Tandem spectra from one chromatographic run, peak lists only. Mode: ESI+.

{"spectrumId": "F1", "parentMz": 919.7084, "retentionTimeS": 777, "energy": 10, "ions": [[872.7614,32],[872.7839,7],[873.7592,9],[873.7721,15],[874.7618,6],[919.7078,1000]]}

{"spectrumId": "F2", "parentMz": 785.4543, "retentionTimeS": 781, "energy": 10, "ions": [[785.4536,1000],[785.4930,15]]}

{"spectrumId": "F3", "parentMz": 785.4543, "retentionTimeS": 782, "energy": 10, "ions": [[785.4540,1000],[785.4996,13],[785.5707,8]]}

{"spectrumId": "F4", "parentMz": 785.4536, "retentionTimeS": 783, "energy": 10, "ions": [[785.4539,1000],[785.4962,17]]}

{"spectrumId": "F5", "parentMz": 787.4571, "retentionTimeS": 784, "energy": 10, "ions": [[235.2045,6],[465.0966,7],[583.5466,8],[756.1732,6],[785.4510,16],[787.4585,1000]]}

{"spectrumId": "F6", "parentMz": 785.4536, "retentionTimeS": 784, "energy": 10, "ions": [[769.4810,9],[785.4541,1000]]}

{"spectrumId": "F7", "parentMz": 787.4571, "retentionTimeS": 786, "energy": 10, "ions": [[199.0867,9],[397.2936,8],[470.5373,8],[508.2360,14],[536.7634,5],[546.8655,9],[585.4442,11],[589.4719,9],[659.0193,8],[667.7244,7],[695.4546,7],[699.2092,7],[704.4387,6],[710.3168,6],[710.8894,6],[713.0953,5],[713.6837,7],[745.0578,8],[768.5158,7],[785.4366,11],[787.4587,1000]]}

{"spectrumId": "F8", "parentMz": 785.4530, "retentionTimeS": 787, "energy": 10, "ions": [[785.4535,1000],[785.4959,11],[785.5204,9]]}

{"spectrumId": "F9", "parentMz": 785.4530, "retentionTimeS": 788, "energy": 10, "ions": [[301.0835,5],[448.2830,6],[458.1264,7],[475.3089,5],[538.4702,6],[554.5826,5],[651.8099,6],[694.4027,7],[701.4697,6],[728.6534,5],[739.5716,5],[761.5935,8],[779.9836,7],[785.4543,1000]]}

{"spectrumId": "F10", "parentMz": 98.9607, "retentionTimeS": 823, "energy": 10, "ions": [[50.4386,600],[52.1637,560],[77.1910,560],[79.3050,560],[79.6450,760],[79.8584,1000]]}

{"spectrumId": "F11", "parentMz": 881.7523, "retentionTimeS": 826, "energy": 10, "ions": [[121.1006,31],[173.1283,30],[207.2141,36],[263.2803,31],[317.2839,29],[329.0284,50],[389.3362,31],[399.3640,29],[427.3893,31],[514.2886,29],[514.4635,37],[543.4744,55],[576.5045,34],[579.4790,29],[581.5248,63],[599.4806,44],[599.4963,66],[599.5067,32],[600.4994,38],[614.5255,41],[667.1443,47],[881.7487,1000]]}

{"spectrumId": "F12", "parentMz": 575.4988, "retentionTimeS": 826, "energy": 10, "ions": [[80.1098,22],[81.0690,21],[109.0999,31],[142.8918,27],[278.9617,44],[294.7885,31],[303.8216,19],[306.9490,37],[319.2199,44],[319.2552,23],[335.2579,19],[371.2187,40],[408.9804,23],[441.2177,21],[495.0977,24],[496.0998,26],[507.7875,60],[533.3950,44],[564.2798,40],[571.3770,22],[572.7372,26],[575.5007,1000]]}

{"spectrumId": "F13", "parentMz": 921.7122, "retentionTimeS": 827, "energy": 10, "ions": [[225.0590,21],[387.1938,32],[477.0970,20],[534.2330,19],[559.8292,21],[568.9755,16],[576.4983,15],[651.3634,19],[742.0617,21],[752.2757,16],[793.0798,26],[842.9115,19],[862.7099,21],[877.7226,21],[879.7199,26],[880.6656,15],[881.7417,17],[884.3719,15],[889.9049,24],[892.9707,15],[919.7078,55],[921.7068,1000]]}

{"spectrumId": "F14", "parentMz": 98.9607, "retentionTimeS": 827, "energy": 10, "ions": [[60.2668,875],[68.8759,1000],[75.4215,938],[92.2801,875]]}

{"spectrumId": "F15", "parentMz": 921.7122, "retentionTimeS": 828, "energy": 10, "ions": [[143.9708,20],[315.6845,23],[536.5033,18],[539.4233,62],[540.7729,21],[596.3965,35],[618.0739,24],[625.5190,18],[630.2117,45],[662.8027,27],[663.1671,21],[681.1630,29],[696.6677,20],[753.3157,30],[779.3796,30],[817.4603,22],[864.3201,35],[876.2341,16],[877.7206,80],[879.7192,48],[919.7070,80],[921.7153,1000]]}

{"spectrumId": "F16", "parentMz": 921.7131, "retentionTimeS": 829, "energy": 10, "ions": [[76.8975,20],[83.0488,44],[336.3230,86],[354.2253,31],[376.7331,27],[401.8738,105],[467.2310,20],[516.5419,25],[627.5333,81],[641.4272,48],[713.8279,31],[810.6013,47],[819.9818,46],[859.3997,21],[879.7512,28],[884.6776,35],[904.7355,54],[905.7456,21],[919.7047,64],[919.7255,23],[920.0372,35],[921.7140,1000]]}

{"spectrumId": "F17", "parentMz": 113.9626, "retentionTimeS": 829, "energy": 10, "ions": [[50.6462,292],[50.7436,313],[54.4992,313],[60.4771,311],[78.1289,292],[80.1114,313],[87.9384,1000]]}

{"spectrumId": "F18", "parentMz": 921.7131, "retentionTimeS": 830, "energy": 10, "ions": [[60.9746,26],[171.1263,45],[172.1255,34],[232.0933,26],[257.1932,26],[291.3033,30],[305.9831,26],[456.5069,42],[460.0509,28],[529.6688,45],[664.4123,28],[705.8903,33],[715.4678,71],[759.0090,28],[802.5202,42],[835.3845,68],[879.2542,38],[906.0217,37],[907.2701,75],[919.7063,28],[919.7328,45],[921.7105,1000]]}

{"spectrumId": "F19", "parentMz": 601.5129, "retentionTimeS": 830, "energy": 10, "ions": [[84.1087,169],[107.0839,205],[119.0454,117],[152.8427,110],[233.1589,242],[235.1646,213],[243.2103,154],[254.2004,110],[264.2386,169],[303.0967,213],[355.8235,103],[365.1537,257],[394.0203,161],[404.1752,249],[455.0021,169],[461.3835,110],[472.7774,110],[485.5571,103],[499.0651,249],[533.4153,103],[538.9817,183],[601.5114,1000]]}

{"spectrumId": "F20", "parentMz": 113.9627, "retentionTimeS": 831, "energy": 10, "ions": [[60.9488,325],[70.9197,1000],[74.0460,304],[80.0217,322]]}

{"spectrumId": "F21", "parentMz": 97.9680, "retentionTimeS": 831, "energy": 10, "ions": [[66.3184,1000]]}

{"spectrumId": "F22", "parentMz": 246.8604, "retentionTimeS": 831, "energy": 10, "ions": [[116.9196,618],[125.9663,441],[126.1663,412],[132.9003,508],[132.9050,933],[143.9098,638],[143.9177,529],[147.9104,1000],[175.9180,853],[180.8692,588],[188.9030,529],[203.8501,441],[208.8858,585],[208.9402,588]]}

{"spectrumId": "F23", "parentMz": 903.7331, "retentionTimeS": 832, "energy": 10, "ions": [[80.0961,27],[146.9879,25],[180.1918,32],[254.1977,25],[321.2921,25],[418.4576,27],[544.4833,71],[597.4703,41],[621.4857,46],[624.5014,41],[625.5050,37],[642.1927,27],[683.8292,30],[761.5367,27],[776.6190,27],[777.8431,27],[845.5439,56],[893.6801,37],[894.6943,54],[895.6972,85],[896.4101,41],[903.7299,1000]]}

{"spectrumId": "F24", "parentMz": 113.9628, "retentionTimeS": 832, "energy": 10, "ions": [[81.0069,502],[101.9294,1000],[101.9586,904],[103.9605,502]]}

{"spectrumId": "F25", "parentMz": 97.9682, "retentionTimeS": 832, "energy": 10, "ions": [[51.0795,292],[71.4743,354],[76.2435,479],[78.3909,292],[80.8047,292],[83.9044,1000],[88.0724,417]]}

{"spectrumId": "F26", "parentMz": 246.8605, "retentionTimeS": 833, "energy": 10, "ions": [[115.9292,326],[118.9429,304],[118.9751,304],[128.8705,957],[145.8670,435],[149.9038,1000],[161.9109,457],[166.0303,304],[167.9156,565],[172.8627,413],[188.9039,370],[190.9315,543],[197.8756,370],[208.9350,522],[217.8932,870]]}

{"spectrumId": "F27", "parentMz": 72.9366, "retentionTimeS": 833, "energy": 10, "ions": [[60.7851,1000],[65.8616,560]]}

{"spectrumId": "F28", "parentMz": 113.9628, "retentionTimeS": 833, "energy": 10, "ions": [[57.7954,801],[64.0997,858],[75.0744,1000],[84.6416,858],[102.3354,858]]}

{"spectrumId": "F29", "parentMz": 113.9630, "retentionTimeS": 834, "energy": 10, "ions": [[58.0664,875],[61.7852,938],[68.7019,1000],[70.8210,875]]}

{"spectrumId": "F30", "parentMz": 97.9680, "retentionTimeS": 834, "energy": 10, "ions": [[55.8948,1000],[59.9940,682],[68.4322,682],[70.6020,682],[70.6152,727],[87.1144,636],[87.2042,682]]}

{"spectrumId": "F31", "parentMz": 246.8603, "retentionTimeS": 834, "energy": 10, "ions": [[121.9662,519],[127.8636,815],[147.9122,556],[149.9072,1000],[189.8594,593],[190.9286,1000],[206.1097,556],[206.1265,519]]}

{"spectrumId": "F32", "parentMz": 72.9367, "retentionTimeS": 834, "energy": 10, "ions": [[53.5595,824],[57.5285,1000],[65.7401,824]]}

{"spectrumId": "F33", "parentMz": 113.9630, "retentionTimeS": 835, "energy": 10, "ions": [[54.0870,667],[58.0556,762],[64.2157,714],[79.9549,1000],[84.5489,714],[84.9982,714]]}

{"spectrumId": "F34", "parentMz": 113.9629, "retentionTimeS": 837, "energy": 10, "ions": [[72.9362,1000],[87.2715,696]]}

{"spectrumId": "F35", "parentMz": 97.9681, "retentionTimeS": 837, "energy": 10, "ions": [[60.5161,938],[72.8137,1000],[73.3855,875]]}

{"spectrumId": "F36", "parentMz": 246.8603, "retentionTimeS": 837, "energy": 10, "ions": [[107.9166,135],[113.9065,261],[113.9611,279],[114.1315,126],[128.8597,496],[132.9040,450],[147.0120,252],[147.9117,224],[148.9155,224],[149.9054,261],[150.9116,198],[163.9160,180],[167.9166,297],[172.8601,144],[181.0756,126],[190.9332,1000],[191.8596,151],[198.8270,135],[227.1786,144],[235.2401,144]]}

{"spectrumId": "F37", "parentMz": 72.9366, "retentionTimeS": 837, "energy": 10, "ions": [[57.7638,933],[66.5334,1000]]}

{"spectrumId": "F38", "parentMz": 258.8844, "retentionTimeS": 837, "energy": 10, "ions": [[113.9071,451],[119.9640,314],[124.8634,333],[127.9053,274],[129.8802,745],[157.8967,373],[168.0271,294],[172.8575,1000],[174.9265,549],[182.8680,274],[183.0801,431],[209.7995,392],[215.1944,274],[218.8662,314]]}

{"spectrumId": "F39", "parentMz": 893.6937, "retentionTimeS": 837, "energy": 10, "ions": [[112.9206,58],[209.8153,58],[390.0083,62],[411.1239,62],[510.4833,62],[525.6506,66],[546.0239,66],[556.8124,62],[640.2424,78],[669.4940,62],[674.5723,78],[712.4482,58],[803.4279,62],[819.9816,207],[834.9152,128],[893.6904,1000]]}

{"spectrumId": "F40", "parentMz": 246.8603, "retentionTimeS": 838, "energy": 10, "ions": [[75.9723,314],[87.0828,274],[105.8922,294],[132.9001,431],[133.9240,510],[144.9165,706],[149.9070,446],[149.9122,417],[150.9130,569],[151.9091,431],[167.9152,510],[186.8677,588],[189.8658,412],[190.9334,1000],[214.8257,549]]}

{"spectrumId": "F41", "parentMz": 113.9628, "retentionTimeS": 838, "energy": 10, "ions": [[62.0786,778],[66.8934,833],[72.8921,778],[72.9369,1000],[99.9751,778],[113.9634,833]]}

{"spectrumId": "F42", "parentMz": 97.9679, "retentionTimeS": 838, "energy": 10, "ions": [[61.3472,790],[92.1186,1000],[95.4720,737]]}

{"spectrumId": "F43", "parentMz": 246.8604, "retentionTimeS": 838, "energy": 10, "ions": [[70.0250,384],[72.9365,408],[85.9819,408],[99.9132,552],[100.9246,480],[116.0724,360],[122.9056,336],[133.9011,624],[133.9249,647],[149.9041,195],[149.9082,647],[167.9149,1000],[186.8586,552],[190.9061,528],[190.9275,391],[190.9339,473],[190.9465,552],[227.2511,336],[229.9738,384],[230.8945,384],[243.2442,432]]}

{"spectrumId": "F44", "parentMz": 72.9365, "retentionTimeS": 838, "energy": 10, "ions": [[57.3023,1000],[58.0648,777],[59.7691,888],[63.2150,833],[70.4262,820]]}

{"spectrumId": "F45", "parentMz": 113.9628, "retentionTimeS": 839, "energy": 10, "ions": [[65.9743,917],[74.6112,938],[78.6223,1000],[83.8294,989],[99.5116,938]]}

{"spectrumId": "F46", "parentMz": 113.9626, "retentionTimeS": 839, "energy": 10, "ions": [[68.7091,500],[78.3382,571],[89.9427,500],[92.2822,571],[97.0238,1000],[105.6519,500],[111.5865,536]]}

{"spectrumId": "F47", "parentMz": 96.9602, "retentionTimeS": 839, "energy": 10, "ions": [[67.8621,1000],[78.4547,875],[83.2540,875]]}

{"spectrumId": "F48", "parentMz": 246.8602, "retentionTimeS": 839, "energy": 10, "ions": [[71.9779,375],[108.9604,500],[132.9052,583],[134.1345,312],[149.9068,729],[167.9142,1000],[171.9741,312],[188.9381,354],[189.8638,333],[190.8952,562],[190.9344,375],[191.9276,604],[226.7901,312],[232.1198,292]]}

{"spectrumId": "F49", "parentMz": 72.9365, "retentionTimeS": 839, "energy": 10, "ions": [[63.9565,1000]]}

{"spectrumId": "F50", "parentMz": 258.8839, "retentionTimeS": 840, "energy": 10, "ions": [[56.9349,613],[145.1920,709],[151.8689,807],[157.8939,484],[160.8620,1000],[180.8915,484],[185.1093,484],[201.0619,484],[202.8815,548],[239.9020,645]]}

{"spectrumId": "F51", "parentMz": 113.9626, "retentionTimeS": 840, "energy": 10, "ions": [[72.9366,1000],[100.9788,278],[106.0097,278],[113.9632,426]]}

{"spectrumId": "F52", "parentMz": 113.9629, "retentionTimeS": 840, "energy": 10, "ions": [[57.9266,455],[59.7758,1000],[64.2412,488],[65.0615,455],[81.5042,488],[83.4196,520],[104.9734,455]]}

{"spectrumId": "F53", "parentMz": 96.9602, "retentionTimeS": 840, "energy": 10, "ions": [[50.4923,1000],[51.0217,875],[69.5227,938],[80.2683,911]]}

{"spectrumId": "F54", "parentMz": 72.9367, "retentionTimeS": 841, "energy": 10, "ions": [[53.6171,941],[56.7876,1000],[67.7710,1000],[70.4946,882]]}

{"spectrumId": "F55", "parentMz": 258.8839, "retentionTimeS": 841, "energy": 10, "ions": [[111.8938,380],[118.9225,225],[157.8963,451],[165.9472,225],[171.8543,605],[172.8631,493],[173.8683,1000],[181.8859,282],[201.8833,268],[202.9249,324],[221.9545,211],[233.8524,211]]}

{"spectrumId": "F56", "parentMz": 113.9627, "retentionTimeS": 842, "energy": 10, "ions": [[62.0200,600],[65.7621,600],[67.5681,560],[68.0972,720],[68.3905,587],[71.1754,920],[74.5055,713],[91.5614,560],[96.9376,1000],[99.6083,640],[100.1543,560]]}

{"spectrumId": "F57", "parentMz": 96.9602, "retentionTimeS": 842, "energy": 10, "ions": [[50.9689,989],[65.8997,1000],[71.0307,933],[78.9223,1000]]}

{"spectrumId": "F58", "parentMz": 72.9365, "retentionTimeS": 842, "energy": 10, "ions": [[52.1124,933],[58.8501,1000]]}

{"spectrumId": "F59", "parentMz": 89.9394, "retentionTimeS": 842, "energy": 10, "ions": [[53.7708,1000],[77.3293,938]]}

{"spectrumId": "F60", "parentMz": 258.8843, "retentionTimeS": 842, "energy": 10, "ions": [[81.0838,342],[84.9563,561],[85.9323,342],[96.9134,342],[100.9934,366],[125.0018,342],[129.8774,561],[130.9626,1000],[133.8766,366],[143.8596,463],[157.8935,512],[163.0876,366],[165.1134,366],[217.8548,463]]}

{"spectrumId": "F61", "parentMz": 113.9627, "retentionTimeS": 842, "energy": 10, "ions": [[93.1850,1000]]}

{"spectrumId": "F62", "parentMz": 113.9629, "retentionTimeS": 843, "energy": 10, "ions": [[57.1913,889],[58.9977,556],[67.3624,1000],[69.8720,814],[76.4491,556],[83.4865,519],[85.5484,741],[109.2514,519],[111.8042,741],[113.9611,889]]}

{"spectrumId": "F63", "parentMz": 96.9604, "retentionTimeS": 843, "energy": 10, "ions": [[67.8098,1000],[81.3152,667],[91.7263,714]]}

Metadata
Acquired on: Waters SYNAPT G2-S
